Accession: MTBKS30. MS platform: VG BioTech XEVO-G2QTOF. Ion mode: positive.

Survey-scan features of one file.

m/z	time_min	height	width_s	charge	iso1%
613.156	1.83	2.0e2	12	-	-
476.118	1.83	1.6e2	8	-	-
268.101	1.85	5.2e2	5	-	-
632.254	1.85	2.9e2	8	-	-
118.086	1.85	1.8e2	4	-	-
184.060	1.85	1.6e2	7	-	-
208.096	1.85	1.4e2	8	-	-
146.058	1.86	3.5e2	4	-	-
206.101	1.86	3.4e2	5	-	-
86.097	1.87	5.4e2	6	-	-
149.022	1.87	3.5e2	3	-	-
98.059	1.87	3.3e2	5	-	-
399.073	1.87	3.2e2	8	-	-
306.104	1.87	2.5e2	5	-	-
396.015	1.87	2.3e2	8	-	-
153.057	1.87	1.9e2	8	-	-
212.058	1.89	1.6e2	9	-	-
125.058	1.89	1.2e2	6	-	-
138.055	1.89	1.2e2	13	-	-
202.179	1.90	6.0e2	4	-	-
259.071	1.90	5.2e2	8	-	-
143.034	1.90	5.0e2	7	-	-
212.091	1.90	2.7e2	4	-	-
192.102	1.90	1.4e2	4	-	-
154.052	1.90	1.3e2	8	-	-
157.047	1.90	1.3e2	10	-	-
152.057	1.91	3.9e2	5	-	-
151.038	1.91	2.8e2	16	-	-
82.065	1.91	2.1e2	4	-	-
276.105	1.91	2.1e2	6	-	-
180.065	1.91	1.6e2	6	-	-
109.027	1.91	1.3e2	18	-	-
202.950	1.94	2.4e2	8	-	-
299.070	1.95	6.1e2	3	-	-
129.053	1.95	5.0e2	4	-	-
172.065	1.95	2.2e2	7	-	-
186.953	1.95	1.6e2	3	-	-
365.104	1.95	1.4e2	12	-	-
129.016	1.95	1.2e2	7	-	-
313.103	1.96	1.6e2	8	-	-
192.106	1.96	1.5e2	5	-	-
172.100	1.96	1.4e2	5	-	-
95.048	1.96	1.2e2	10	-	-
346.115	1.97	6.0e2	4	-	-
291.083	1.97	4.9e2	7	-	-
306.037	1.97	1.8e2	7	-	-
132.104	1.97	1.4e2	5	-	-
143.070	1.97	1.3e2	15	-	-
171.028	1.97	1.3e2	10	-	-
137.059	1.98	6.6e2	8	-	-
415.100	1.98	5.3e2	5	-	-
422.112	1.98	2.6e2	7	-	-
170.080	1.98	2.3e2	9	-	-
181.097	1.98	1.6e2	8	-	-
292.140	1.98	1.5e2	9	-	-
326.149	1.98	1.5e2	8	-	-
165.055	1.99	6.7e2	7	-	-
353.085	1.99	6.4e2	7	1	37
198.076	1.99	4.2e2	5	-	-
411.071	1.99	3.6e2	6	-	-
151.043	1.99	1.4e2	7	-	-
158.062	1.99	1.4e2	6	-	-
298.186	1.99	1.4e2	4	-	-
140.036	1.99	1.4e2	8	-	-
294.154	2.01	2.5e2	3	-	-
204.066	2.01	2.5e2	5	-	-
123.041	2.01	1.2e2	10	-	-
353.132	2.03	6.7e2	7	-	-
337.095	2.03	5.0e2	7	-	-
97.028	2.03	1.8e2	15	-	-
460.216	2.07	5.1e2	9	-	-
127.038	2.07	4.5e2	7	-	-
353.137	2.07	4.4e2	10	-	-
145.047	2.07	3.8e2	10	-	-
192.062	2.07	3.3e2	6	-	-
318.039	2.07	3.1e2	6	-	-
85.028	2.07	2.6e2	7	-	-
209.096	2.08	3.4e2	8	-	-
310.184	2.08	3.3e2	5	-	-
399.071	2.08	3.1e2	3	-	-
111.044	2.08	2.3e2	15	-	-
166.070	2.08	1.7e2	2	-	-
282.154	2.08	1.4e2	5	-	-
170.118	2.10	2.6e2	3	-	-
397.191	2.10	1.4e2	12	-	-
186.074	2.10	1.3e2	9	-	-
330.113	2.10	1.1e2	6	-	-
209.046	2.11	3.4e2	4	-	-
186.955	2.11	2.4e2	4	-	-
195.112	2.11	2.0e2	6	-	-
172.097	2.11	1.7e2	3	-	-
397.176	2.11	1.5e2	4	-	-
332.121	2.11	1.2e2	9	-	-
352.105	2.12	2.6e2	3	-	-
308.089	2.12	2.2e2	4	-	-
182.084	2.12	2.1e2	5	-	-
203.078	2.12	2.1e2	6	-	-
193.094	2.12	1.8e2	8	-	-
85.065	2.12	1.4e2	12	-	-
349.084	2.12	1.1e2	4	-	-
